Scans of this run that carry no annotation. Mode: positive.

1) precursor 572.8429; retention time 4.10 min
m/z | rel_int
---: | ---:
133.0865 | 13
138.0945 | 11
171.1190 | 13
193.0506 | 9
237.0893 | 11
247.0942 | 9
289.9200 | 9
298.0144 | 100
299.0129 | 30
300.0138 | 34
319.1306 | 9
338.0952 | 10
349.1704 | 10
365.9313 | 9
385.0275 | 11
436.2178 | 9
469.8904 | 12
476.1104 | 12
555.6379 | 13
567.8362 | 13
570.2908 | 11
570.3288 | 9

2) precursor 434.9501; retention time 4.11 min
m/z | rel_int
---: | ---:
119.0820 | 52
128.0578 | 87
129.0649 | 68
135.9558 | 50
153.0669 | 64
155.0605 | 50
157.1018 | 100
159.0786 | 86
165.0708 | 54
169.1014 | 85
178.7924 | 54
179.0586 | 47
179.0829 | 62
183.0551 | 62
184.0897 | 71
197.1016 | 50
201.0912 | 49
207.0550 | 54
235.0100 | 52
261.0611 | 64
295.0008 | 47
433.2508 | 49

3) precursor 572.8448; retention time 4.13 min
m/z | rel_int
---: | ---:
129.0717 | 17
138.0872 | 21
138.1062 | 17
141.1045 | 24
173.9819 | 18
177.1093 | 16
185.1119 | 17
201.1281 | 20
205.0934 | 16
220.0142 | 18
222.8365 | 31
224.0325 | 17
287.0599 | 16
291.3550 | 17
297.2412 | 17
298.0148 | 100
305.0084 | 23
316.0344 | 29
341.0551 | 17
361.0064 | 17
416.9771 | 16
434.1837 | 21

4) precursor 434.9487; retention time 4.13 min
m/z | rel_int
---: | ---:
115.0531 | 47
129.0695 | 53
143.0907 | 67
155.0836 | 72
156.0883 | 53
166.0754 | 75
167.0869 | 88
169.1001 | 97
178.0790 | 56
179.0836 | 99
180.0855 | 85
182.0754 | 52
183.0563 | 63
184.0960 | 72
197.7860 | 54
198.0940 | 51
201.0603 | 51
226.0987 | 47
235.0604 | 56
348.3083 | 61
377.9838 | 47
433.2582 | 100

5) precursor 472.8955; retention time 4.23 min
m/z | rel_int
---: | ---:
115.0552 | 49
119.0863 | 51
139.9860 | 41
155.0655 | 42
156.0924 | 41
157.0670 | 45
165.0446 | 67
167.0869 | 89
169.0954 | 89
171.0748 | 46
173.1035 | 41
183.0580 | 48
187.0775 | 48
187.1048 | 44
197.0985 | 100
201.0687 | 81
207.0603 | 72
208.9908 | 47
211.0399 | 54
287.0497 | 48
293.0764 | 43
317.0730 | 61

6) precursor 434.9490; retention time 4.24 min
m/z | rel_int
---: | ---:
129.0679 | 45
141.0685 | 66
143.0858 | 41
147.0807 | 55
153.0655 | 52
154.0795 | 46
156.0939 | 41
157.0979 | 48
165.0695 | 51
166.0784 | 79
168.0950 | 47
169.0990 | 51
178.0793 | 46
179.0859 | 100
180.0859 | 43
183.0558 | 49
183.0821 | 49
184.0898 | 48
197.0941 | 69
201.0657 | 46
215.0625 | 42
233.0744 | 84

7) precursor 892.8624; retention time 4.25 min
m/z | rel_int
---: | ---:
157.0844 | 14
187.1047 | 15
236.1950 | 16
280.0754 | 17
316.8379 | 16
319.0702 | 13
346.9463 | 11
421.1018 | 19
429.9719 | 13
449.1781 | 12
457.0818 | 100
457.1601 | 11
458.0803 | 37
459.0778 | 56
460.0789 | 12
462.6747 | 12
471.7560 | 12
475.0644 | 12
574.0089 | 13
599.7396 | 12
617.5035 | 15
668.7484 | 13

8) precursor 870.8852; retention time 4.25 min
m/z | rel_int
---: | ---:
98.0263 | 22
133.8821 | 18
145.1065 | 21
159.0511 | 18
169.1076 | 21
173.0825 | 24
181.0991 | 20
190.1004 | 18
197.0933 | 18
199.0699 | 20
201.0685 | 100
203.0661 | 18
209.0595 | 21
217.0806 | 27
225.0852 | 20
233.0687 | 22
261.0719 | 31
263.0622 | 32
281.0768 | 30
296.0619 | 35
406.1562 | 21
582.8306 | 22

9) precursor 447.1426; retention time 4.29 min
m/z | rel_int
---: | ---:
110.0741 | 67
129.0489 | 85
138.0914 | 74
142.0870 | 63
187.1452 | 52
188.9493 | 63
198.0880 | 63
205.0960 | 70
205.9374 | 19
206.0974 | 20
229.1459 | 80
275.1572 | 52
325.9031 | 9
357.2265 | 70
363.8929 | 70
371.3454 | 87
380.0637 | 46
381.7923 | 82
386.4184 | 100
395.3623 | 82

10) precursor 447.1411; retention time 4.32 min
m/z | rel_int
---: | ---:
121.0599 | 73
128.0628 | 75
135.0475 | 66
174.8964 | 80
174.9911 | 96
176.1119 | 73
177.1355 | 86
205.0956 | 71
215.1319 | 80
225.9936 | 100
233.0186 | 52
253.0011 | 61
253.1214 | 70
262.8325 | 80
293.9456 | 64
294.0548 | 79
301.1412 | 46
304.0112 | 48
330.0990 | 50
359.2534 | 54
364.0526 | 64
447.1468 | 46

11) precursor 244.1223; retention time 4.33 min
m/z | rel_int
---: | ---:
144.0057 | 100
160.1044 | 65
172.1126 | 87
173.1164 | 87
186.9549 | 65
190.1798 | 87
214.1603 | 95

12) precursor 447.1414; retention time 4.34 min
m/z | rel_int
---: | ---:
205.1021 | 100
214.9310 | 66
273.1775 | 68
287.1209 | 82
297.8800 | 80
300.9658 | 86
318.3280 | 59
319.8710 | 23
335.1088 | 82
359.2369 | 11
361.2488 | 61
370.4113 | 55

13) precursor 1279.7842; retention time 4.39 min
m/z | rel_int
---: | ---:
127.1435 | 16
129.9390 | 14
220.1024 | 13
236.1645 | 14
301.1412 | 11
332.9619 | 15
359.2184 | 100
360.2199 | 30
377.2214 | 13
390.1247 | 14
393.1062 | 16
719.7371 | 15
724.7007 | 13
818.6966 | 14
840.8429 | 13
857.7385 | 11
862.8580 | 13
876.3685 | 12
922.6856 | 12
933.9463 | 12
940.5511 | 12
1041.2670 | 11

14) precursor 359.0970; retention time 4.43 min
m/z | rel_int
---: | ---:
109.1074 | 64
118.0441 | 62
121.0295 | 56
131.0169 | 64
135.0617 | 62
147.0431 | 64
161.0632 | 61
185.8602 | 58
191.0458 | 58
193.0509 | 66
195.0665 | 100
205.1021 | 25
218.0673 | 33
226.0181 | 69
227.1445 | 69
228.1475 | 52
243.0535 | 66
274.1125 | 69
291.7971 | 31
300.0170 | 58
313.2140 | 84
327.0297 | 30

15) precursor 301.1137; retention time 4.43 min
m/z | rel_int
---: | ---:
105.0711 | 68
106.0772 | 58
107.0836 | 60
115.0545 | 61
131.0818 | 60
135.0871 | 51
143.0837 | 90
143.9606 | 51
145.0993 | 60
147.1164 | 51
149.0361 | 52
155.0838 | 66
167.0819 | 50
169.1075 | 51
176.9743 | 53
181.0994 | 100
195.1217 | 70
196.1215 | 53
202.1258 | 53
203.1429 | 56
204.9368 | 59
212.9195 | 60

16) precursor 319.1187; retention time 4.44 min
m/z | rel_int
---: | ---:
105.0727 | 57
117.0687 | 44
119.0870 | 82
129.0741 | 33
142.0874 | 32
143.0863 | 86
144.0865 | 59
146.1058 | 56
156.0934 | 35
158.1065 | 37
159.0162 | 35
161.1369 | 50
165.0737 | 33
169.0994 | 100
171.1176 | 35
173.1322 | 33
181.0983 | 34
183.1174 | 52
197.1327 | 85
199.1425 | 54
209.1272 | 54
265.1867 | 34

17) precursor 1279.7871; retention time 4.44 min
m/z | rel_int
---: | ---:
128.1532 | 5
147.8430 | 6
166.9328 | 6
199.1039 | 5
204.0659 | 7
238.9873 | 7
295.8055 | 9
295.9938 | 5
317.1714 | 5
328.0959 | 6
359.2201 | 100
360.2269 | 24
361.2011 | 7
361.2290 | 16
378.2357 | 6
439.7715 | 7
702.0682 | 5
723.1440 | 5
789.0072 | 5
872.4392 | 6
944.0104 | 8
1217.7891 | 5

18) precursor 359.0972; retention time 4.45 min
m/z | rel_int
---: | ---:
111.0433 | 76
124.9960 | 58
147.0455 | 57
155.0928 | 31
160.9343 | 40
161.0631 | 66
162.9174 | 38
169.0971 | 37
189.8070 | 58
206.9217 | 51
213.1634 | 43
223.9760 | 41
232.8550 | 40
254.2092 | 33
263.0976 | 47
263.7081 | 57
285.1042 | 51
295.8224 | 43
327.1628 | 100
328.1531 | 55
348.1339 | 43
357.1710 | 65

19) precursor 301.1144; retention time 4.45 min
m/z | rel_int
---: | ---:
96.9338 | 40
105.0718 | 100
107.0765 | 39
119.0495 | 27
119.0844 | 55
128.0608 | 31
129.0709 | 30
143.0852 | 44
145.1010 | 44
146.1070 | 42
155.0852 | 28
159.1137 | 28
161.1364 | 31
169.1007 | 28
175.1495 | 29
176.0805 | 28
179.0828 | 29
181.1046 | 28
184.1223 | 38
186.1451 | 28
203.1485 | 34
225.1630 | 31

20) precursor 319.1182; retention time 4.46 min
m/z | rel_int
---: | ---:
105.0707 | 100
107.0880 | 46
109.1053 | 33
119.0838 | 53
123.0323 | 33
131.0891 | 40
133.1073 | 33
141.0768 | 32
143.0819 | 47
145.1046 | 51
147.1141 | 47
155.0845 | 61
157.1031 | 64
159.1181 | 48
170.1061 | 44
181.1021 | 45
187.1621 | 34
195.1212 | 39
197.1295 | 53
198.1351 | 46
211.1512 | 47
265.1946 | 32

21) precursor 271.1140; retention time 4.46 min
m/z | rel_int
---: | ---:
104.0636 | 43
105.0718 | 59
109.0952 | 51
118.0721 | 40
119.0821 | 44
131.0858 | 91
132.0898 | 38
133.1029 | 50
143.0868 | 50
145.0635 | 42
155.0855 | 45
156.0993 | 50
157.1018 | 100
159.1129 | 40
168.0892 | 47
173.1272 | 45
173.1481 | 39
181.0671 | 52
182.1185 | 45
184.1223 | 40
185.1391 | 43
233.1284 | 48

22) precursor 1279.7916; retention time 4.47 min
m/z | rel_int
---: | ---:
195.0414 | 8
222.1479 | 6
250.7558 | 5
328.1535 | 5
339.2089 | 5
358.8996 | 7
359.2194 | 100
360.2202 | 23
360.8213 | 5
361.2296 | 16
377.2059 | 6
404.9341 | 7
426.9197 | 6
439.8631 | 7
464.8095 | 7
478.8681 | 5
569.2604 | 6
608.7615 | 5
1057.5353 | 5
1062.5703 | 6
1069.3541 | 5
1116.6809 | 6

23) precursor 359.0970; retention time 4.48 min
m/z | rel_int
---: | ---:
133.0775 | 72
143.0974 | 89
144.0896 | 60
155.0532 | 60
163.0673 | 79
163.8688 | 75
177.0087 | 56
221.8869 | 58
221.9192 | 70
224.8048 | 54
239.2273 | 89
239.2673 | 98
240.1085 | 98
248.0625 | 70
264.3226 | 89
267.0606 | 61
275.1282 | 88
307.2476 | 75
308.1273 | 82
311.1567 | 68
311.3815 | 100
327.1736 | 56

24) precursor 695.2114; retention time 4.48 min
m/z | rel_int
---: | ---:
138.0736 | 7
172.1309 | 8
176.1862 | 10
183.9252 | 8
209.0601 | 11
217.8263 | 9
253.0048 | 8
277.0728 | 8
310.1254 | 7
313.9117 | 7
332.1205 | 9
336.9876 | 7
338.3115 | 7
357.1146 | 7
357.1409 | 7
359.2191 | 100
360.2244 | 40
361.2354 | 8
378.2356 | 8
391.1167 | 11
495.1670 | 7
563.1135 | 8

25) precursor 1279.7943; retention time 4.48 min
m/z | rel_int
---: | ---:
358.7450 | 7
359.0504 | 10
359.2185 | 100
360.2216 | 17
360.2960 | 11
361.2271 | 8
378.2319 | 7
546.8490 | 7
658.2447 | 7
696.8254 | 6
725.7794 | 6
757.9559 | 7
768.9709 | 6
790.6401 | 7
805.2573 | 8
806.0822 | 6
960.7355 | 7
1008.6022 | 8
1010.2209 | 9
1157.0437 | 8
1158.0323 | 6
1184.6586 | 6

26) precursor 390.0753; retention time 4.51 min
m/z | rel_int
---: | ---:
107.9692 | 45
126.0484 | 47
127.0514 | 40
129.0735 | 91
130.0685 | 36
138.0915 | 76
140.1603 | 30
146.0190 | 24
156.0981 | 42
156.9497 | 32
179.0773 | 29
190.1690 | 54
203.0972 | 35
205.0990 | 41
207.1169 | 100
211.0126 | 38
216.8696 | 40
262.0976 | 35
292.9878 | 48
300.9032 | 31
331.1923 | 28
360.2314 | 52

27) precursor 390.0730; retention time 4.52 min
m/z | rel_int
---: | ---:
97.0611 | 34
98.0578 | 26
110.0575 | 36
110.0930 | 27
127.0558 | 30
128.0629 | 35
129.0695 | 76
130.0775 | 24
132.9857 | 27
133.0658 | 37
138.0918 | 62
149.0236 | 22
150.0239 | 25
156.9571 | 36
164.9864 | 24
170.9290 | 21
199.1288 | 40
207.1144 | 100
219.9162 | 31
225.0851 | 27
252.8936 | 34
306.7624 | 28

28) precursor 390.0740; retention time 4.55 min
m/z | rel_int
---: | ---:
96.0461 | 64
110.0930 | 59
118.0677 | 15
120.9790 | 33
126.0461 | 31
129.0423 | 29
129.0720 | 100
136.0904 | 21
138.0891 | 66
139.0996 | 30
149.0188 | 24
156.1062 | 29
202.0831 | 29
206.0234 | 28
207.1140 | 35
260.9774 | 27
261.1189 | 27
264.0861 | 31
295.8289 | 36
305.1507 | 25
309.2390 | 25
353.2096 | 24

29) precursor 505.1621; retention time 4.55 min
m/z | rel_int
---: | ---:
164.9328 | 96
204.8823 | 79
239.0946 | 64
261.1106 | 85
262.0911 | 42
263.9471 | 59
278.0274 | 100
280.2852 | 64
305.0881 | 66
313.9431 | 64
318.1393 | 83
326.6658 | 51
332.2180 | 59
342.2504 | 36
415.0242 | 60
442.1613 | 45
447.0630 | 57
455.3872 | 9
469.9550 | 43
503.2775 | 57

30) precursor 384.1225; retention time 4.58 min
m/z | rel_int
---: | ---:
105.0704 | 27
106.9047 | 11
107.0777 | 10
107.9609 | 14
120.0635 | 12
135.0800 | 100
136.0835 | 4
138.9284 | 5
147.0767 | 10
149.0213 | 12
164.1077 | 35
165.1169 | 11
187.0530 | 14
236.2014 | 12
243.9414 | 16
266.1472 | 9
272.1156 | 5
363.2294 | 3

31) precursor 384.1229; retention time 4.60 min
m/z | rel_int
---: | ---:
103.0589 | 12
105.0670 | 12
106.0791 | 14
107.0838 | 16
120.0526 | 20
133.8913 | 18
135.0794 | 100
136.0904 | 12
140.8610 | 12
156.9472 | 19
160.9872 | 15
164.1108 | 21
178.9069 | 11
196.8857 | 20
237.0740 | 20
245.1085 | 12
261.9333 | 15
276.9565 | 8
321.2246 | 17
337.2833 | 14
340.0816 | 14
341.8713 | 18

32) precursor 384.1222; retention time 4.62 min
m/z | rel_int
---: | ---:
96.0286 | 7
102.0452 | 2
103.0084 | 8
103.0569 | 9
105.0702 | 37
106.0730 | 6
120.0548 | 8
129.9211 | 3
135.0808 | 100
135.1286 | 5
135.1657 | 2
136.0811 | 10
148.8805 | 7
152.1057 | 7
164.1044 | 13
172.1151 | 5
209.0600 | 7
234.8912 | 7
293.1549 | 9
306.0137 | 5
311.1952 | 9
374.1089 | 9

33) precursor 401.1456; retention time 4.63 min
m/z | rel_int
---: | ---:
105.0710 | 15
121.0557 | 7
135.0806 | 100
137.8865 | 11
145.1018 | 13
187.1484 | 11
203.1399 | 15
208.0712 | 12
215.1760 | 16
217.0954 | 13
248.0056 | 12
249.1289 | 12
250.8660 | 8
252.9192 | 9
257.1432 | 11
262.1557 | 15
336.3192 | 18
366.2285 | 11
367.2385 | 9
370.8401 | 8
382.2249 | 14
399.2946 | 12

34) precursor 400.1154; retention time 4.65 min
m/z | rel_int
---: | ---:
105.0711 | 27
129.0650 | 21
133.0958 | 23
135.0784 | 100
136.0835 | 21
158.0739 | 36
159.1180 | 36
161.1263 | 33
164.1057 | 42
171.1218 | 28
179.0721 | 32
201.0406 | 23
201.1337 | 30
224.0802 | 25
256.9199 | 26
323.8771 | 19
338.2491 | 25
340.7575 | 32
381.8710 | 22
382.2289 | 38
383.2296 | 22
398.2455 | 21

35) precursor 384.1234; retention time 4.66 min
m/z | rel_int
---: | ---:
95.0714 | 5
103.0531 | 8
105.0693 | 23
116.1294 | 4
117.0707 | 4
120.0564 | 7
121.0622 | 5
133.0636 | 4
135.0806 | 100
136.0854 | 9
136.1113 | 5
164.1082 | 15
165.1073 | 9
178.9149 | 4
185.0712 | 4
244.1653 | 4
270.9579 | 4
275.2402 | 3
276.9367 | 4
306.9299 | 4
316.3634 | 4
322.2170 | 4

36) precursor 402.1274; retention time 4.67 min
m/z | rel_int
---: | ---:
105.0697 | 15
131.0919 | 10
134.1217 | 9
135.0802 | 100
136.0895 | 15
137.0557 | 10
152.1081 | 10
161.1362 | 11
164.1072 | 92
181.9599 | 11
189.1633 | 13
193.1004 | 11
216.0526 | 11
245.2113 | 9
249.1372 | 12
263.8954 | 11
268.0956 | 9
337.8683 | 11
384.2503 | 20
385.2619 | 12
397.8085 | 10
400.2376 | 9

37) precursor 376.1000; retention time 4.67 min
m/z | rel_int
---: | ---:
122.9837 | 100
124.1148 | 87
133.0131 | 87
165.1041 | 57
173.0092 | 67
196.0850 | 93
206.9558 | 87
207.1105 | 80
224.9359 | 93
248.9341 | 61
256.8304 | 82
319.1129 | 44
374.2839 | 9

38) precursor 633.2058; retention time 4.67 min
m/z | rel_int
---: | ---:
158.9633 | 16
163.8738 | 16
221.0900 | 22
226.9463 | 30
250.1791 | 19
304.9040 | 9
357.1180 | 13
358.9822 | 20
406.2354 | 100
406.2806 | 10
407.2397 | 23
408.2326 | 20
410.0361 | 19
413.6874 | 19
418.9707 | 16
455.1368 | 14
457.6923 | 21
465.0451 | 20
491.7755 | 17
532.1989 | 8
600.2174 | 7
625.9399 | 11

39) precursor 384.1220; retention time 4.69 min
m/z | rel_int
---: | ---:
103.0547 | 5
105.0691 | 23
106.0735 | 4
108.9601 | 3
110.9749 | 2
112.8564 | 3
120.0574 | 9
121.0677 | 2
132.0234 | 3
132.0804 | 2
133.0981 | 2
135.0804 | 100
135.1395 | 2
136.0843 | 12
137.0840 | 3
141.0856 | 3
149.0870 | 3
161.1263 | 2
164.1070 | 31
254.8601 | 3
290.1673 | 2
343.7473 | 2

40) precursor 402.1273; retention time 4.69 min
m/z | rel_int
---: | ---:
103.0518 | 8
105.0700 | 8
105.9378 | 6
106.0792 | 4
117.9792 | 4
125.8787 | 5
132.0763 | 4
135.0807 | 100
135.1079 | 7
136.0854 | 10
152.1045 | 4
161.1339 | 4
164.1068 | 47
165.1109 | 6
166.1158 | 4
205.9066 | 4
211.9389 | 4
215.1456 | 5
235.9570 | 4
313.2068 | 5
313.2315 | 5
384.2456 | 9

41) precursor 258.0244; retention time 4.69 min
m/z | rel_int
---: | ---:
122.0600 | 21
160.0757 | 27
168.0798 | 23
170.0602 | 47
176.0690 | 22
182.0598 | 20
186.0508 | 29
188.0708 | 54
197.0845 | 100
198.0885 | 27
200.0710 | 42
201.0422 | 27
201.0766 | 31
204.0634 | 94
216.0656 | 93
216.0999 | 20
217.0659 | 36
228.0621 | 57
229.0714 | 29
240.1024 | 36
242.0807 | 26
243.0893 | 28

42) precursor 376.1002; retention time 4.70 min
m/z | rel_int
---: | ---:
107.8700 | 100
124.1186 | 55
129.0560 | 51
131.9708 | 76
174.0922 | 90
182.0540 | 80
216.8873 | 63
220.9067 | 98
261.3026 | 55
261.9432 | 10
280.0990 | 92
292.8484 | 43
295.1690 | 78
314.0719 | 88
316.2044 | 65
319.9990 | 92

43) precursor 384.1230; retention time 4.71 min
m/z | rel_int
---: | ---:
103.0549 | 9
105.0700 | 34
120.0594 | 3
124.9048 | 3
134.8443 | 2
135.0810 | 100
136.0847 | 10
137.0846 | 6
164.1070 | 37
165.1114 | 3

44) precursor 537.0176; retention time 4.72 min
m/z | rel_int
---: | ---:
97.9928 | 8
135.0223 | 13
208.8356 | 9
209.1176 | 9
209.8896 | 7
211.1255 | 8
263.0362 | 9
279.1870 | 11
280.0945 | 100
281.0357 | 10
281.0962 | 21
282.1001 | 10
284.0499 | 8
296.0586 | 14
298.1021 | 18
299.1079 | 10
300.0616 | 8
334.1037 | 9
350.0750 | 8
363.9469 | 8
406.2407 | 8
467.8613 | 12

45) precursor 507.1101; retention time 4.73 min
m/z | rel_int
---: | ---:
135.0477 | 19
139.0622 | 12
152.0370 | 20
232.9552 | 13
235.1475 | 17
240.9233 | 20
240.9634 | 12
249.1415 | 12
250.1785 | 100
251.1801 | 22
254.9712 | 13
258.1157 | 13
259.1278 | 19
277.1688 | 15
280.0972 | 15
281.1024 | 15
296.0620 | 14
354.0820 | 12
386.1729 | 16
446.8277 | 14
488.2733 | 14
505.3395 | 17

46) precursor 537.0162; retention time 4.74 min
m/z | rel_int
---: | ---:
142.0330 | 5
209.8722 | 6
231.0241 | 7
240.1144 | 6
256.2343 | 5
258.1070 | 14
259.1139 | 9
261.0193 | 5
261.8785 | 6
265.8583 | 6
279.2035 | 6
280.0934 | 100
281.0948 | 20
282.1040 | 5
295.0388 | 6
295.0976 | 7
298.1042 | 6
299.0955 | 5
308.0327 | 5
313.8691 | 5
332.0694 | 5
356.8886 | 5

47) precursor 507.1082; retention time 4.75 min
m/z | rel_int
---: | ---:
111.0285 | 10
171.0332 | 13
173.1349 | 12
176.0354 | 11
184.1518 | 11
214.2689 | 10
223.0653 | 11
249.8896 | 13
250.0784 | 16
250.1789 | 100
251.1213 | 11
251.1623 | 11
251.1848 | 29
258.1014 | 13
280.0988 | 13
297.9586 | 13
322.8604 | 11
350.0859 | 14
362.0961 | 14
368.0779 | 11
504.3229 | 11
505.3296 | 15

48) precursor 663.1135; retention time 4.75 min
m/z | rel_int
---: | ---:
136.1183 | 5
150.9835 | 5
167.9988 | 5
186.0920 | 11
188.9168 | 5
244.1062 | 5
258.1133 | 10
264.7723 | 5
284.1537 | 5
295.0867 | 6
303.7339 | 5
362.2532 | 8
378.8470 | 6
386.3799 | 6
399.8674 | 6
406.2320 | 100
407.2381 | 32
408.2531 | 8
414.6514 | 5
429.8399 | 5
634.6841 | 7
641.2896 | 6

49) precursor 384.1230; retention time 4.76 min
m/z | rel_int
---: | ---:
103.0544 | 5
105.0702 | 18
120.0569 | 4
135.0810 | 100
136.0840 | 8
164.1072 | 21
165.1119 | 2

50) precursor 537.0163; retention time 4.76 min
m/z | rel_int
---: | ---:
170.9865 | 19
172.8497 | 16
178.2076 | 16
183.0624 | 19
225.1302 | 14
229.0411 | 26
234.8546 | 16
258.1400 | 23
280.0958 | 100
281.0791 | 18
281.1100 | 12
281.1893 | 14
282.0911 | 14
290.9001 | 13
298.0723 | 12
306.1636 | 12
311.0374 | 17
405.1784 | 12
406.2164 | 13
406.2528 | 15
531.1760 | 16
535.3353 | 17

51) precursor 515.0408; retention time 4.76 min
m/z | rel_int
---: | ---:
107.9610 | 5
143.0112 | 5
144.0704 | 5
151.0225 | 5
176.0673 | 5
189.0702 | 8
192.0869 | 5
201.0293 | 5
202.0748 | 5
215.1034 | 5
216.0642 | 7
216.1025 | 7
217.0703 | 5
228.0692 | 5
230.0801 | 5
231.0757 | 5
240.1095 | 10
245.8321 | 5
255.1493 | 5
258.1123 | 100
259.1141 | 25
513.3110 | 10

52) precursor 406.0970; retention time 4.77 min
m/z | rel_int
---: | ---:
106.1366 | 45
119.0495 | 44
135.0732 | 33
138.9895 | 37
177.1252 | 35
186.0896 | 100
221.9937 | 33
226.2185 | 37
239.9358 | 29
241.0407 | 42
251.1783 | 25
272.1947 | 37
278.1571 | 25
322.6998 | 27
326.6841 | 26
332.0733 | 31
345.2397 | 41
349.1187 | 27
361.0898 | 31
362.2517 | 32
390.7271 | 27
398.8376 | 38

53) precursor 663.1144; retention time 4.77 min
m/z | rel_int
---: | ---:
115.0532 | 7
123.9369 | 7
133.8316 | 8
186.0990 | 12
199.7699 | 7
254.9649 | 8
268.1382 | 8
277.1854 | 7
280.0823 | 7
342.9286 | 7
352.1597 | 7
356.3928 | 6
363.7458 | 7
383.1439 | 9
383.7402 | 7
399.9394 | 7
404.2575 | 8
405.4229 | 8
406.2327 | 100
407.2365 | 21
408.2421 | 9
462.9020 | 9

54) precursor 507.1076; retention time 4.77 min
m/z | rel_int
---: | ---:
202.8451 | 13
213.1257 | 14
227.0214 | 15
250.1776 | 100
251.1183 | 12
251.1833 | 25
257.1050 | 13
280.0923 | 14
291.1581 | 13
300.6826 | 13
305.1162 | 19
353.1277 | 12
392.8505 | 12
398.1860 | 10
409.7906 | 15
421.1533 | 11
442.7647 | 11
446.1890 | 19
464.2518 | 13
477.8409 | 12
505.1998 | 11
505.3420 | 58

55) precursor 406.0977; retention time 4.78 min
m/z | rel_int
---: | ---:
105.0689 | 58
110.1014 | 12
186.0859 | 100
187.0884 | 36
190.9163 | 73
252.9697 | 38
258.0471 | 37
262.8199 | 49
279.0904 | 27
280.0854 | 58
284.1739 | 37
285.8976 | 49
294.8748 | 43
299.9270 | 48
306.1703 | 57
307.1636 | 36
341.2351 | 26
345.2468 | 33
350.0897 | 28
404.1492 | 44

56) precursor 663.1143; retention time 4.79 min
m/z | rel_int
---: | ---:
186.0850 | 29
192.9429 | 17
217.0777 | 21
277.1686 | 22
279.1968 | 19
329.1599 | 19
336.1840 | 19
346.9908 | 17
359.2312 | 32
361.8160 | 19
375.8855 | 27
385.2580 | 22
388.9349 | 26
399.1394 | 21
400.8546 | 27
406.2350 | 100
407.2267 | 54
410.9232 | 27
465.8223 | 29
473.1274 | 22
593.0275 | 19
660.3803 | 18

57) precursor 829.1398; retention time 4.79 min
m/z | rel_int
---: | ---:
107.9671 | 6
215.9678 | 5
244.0320 | 5
272.7628 | 6
298.6771 | 5
315.9034 | 7
319.0453 | 6
338.2362 | 5
359.1067 | 5
443.0282 | 5
445.1463 | 6
446.1751 | 100
447.0721 | 6
447.1762 | 40
447.2778 | 5
448.1707 | 53
449.1773 | 13
450.1830 | 6
451.1755 | 6
491.8241 | 5
510.7617 | 5
600.1345 | 7

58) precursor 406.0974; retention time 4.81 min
m/z | rel_int
---: | ---:
113.8437 | 39
117.0728 | 38
120.9899 | 54
145.0130 | 35
164.1057 | 40
176.9105 | 54
186.0847 | 100
187.0911 | 52
200.0033 | 56
200.2567 | 41
219.1028 | 38
255.1363 | 94
277.8913 | 44
285.1442 | 38
301.6908 | 36
302.8881 | 49
337.2430 | 59
339.9567 | 39
358.3376 | 42
366.6702 | 38
390.1368 | 48
403.9050 | 47

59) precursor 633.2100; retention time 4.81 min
m/z | rel_int
---: | ---:
141.1044 | 4
185.9603 | 6
186.0883 | 12
187.0923 | 4
229.1041 | 5
250.1794 | 4
251.2001 | 5
266.9822 | 4
289.0019 | 5
319.1519 | 5
364.9382 | 4
387.3154 | 5
405.7631 | 4
406.2349 | 100
406.2965 | 6
407.2404 | 13
407.3040 | 4
408.2361 | 4
426.0561 | 4
457.8369 | 4
484.0294 | 4
564.3667 | 4

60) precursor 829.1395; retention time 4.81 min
m/z | rel_int
---: | ---:
101.0023 | 5
130.9279 | 5
134.9990 | 5
188.9605 | 5
213.0034 | 6
226.0297 | 9
341.8345 | 5
352.1033 | 5
382.2635 | 5
394.7577 | 6
397.7766 | 5
398.1578 | 5
402.1630 | 5
434.4903 | 5
446.1730 | 100
447.0525 | 5
447.1790 | 18
447.2391 | 5
448.1734 | 41
449.1690 | 7
581.9803 | 6
592.9207 | 5

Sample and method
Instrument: maXis
Study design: A library of natural product phytochemical standards was analysed by LC-MS/MS to build spectral library entries. Each well holds a pooled mixture of compounds from one library plate row, with no biological comparison.
Sample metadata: extract: methanol; method: Bruker maXis qTOF, C18, positive ESI, data-dependent MS/MS; material: BELLADONNINE; run type: standard
Study: Pretwick Phytochemical Library (NIH)
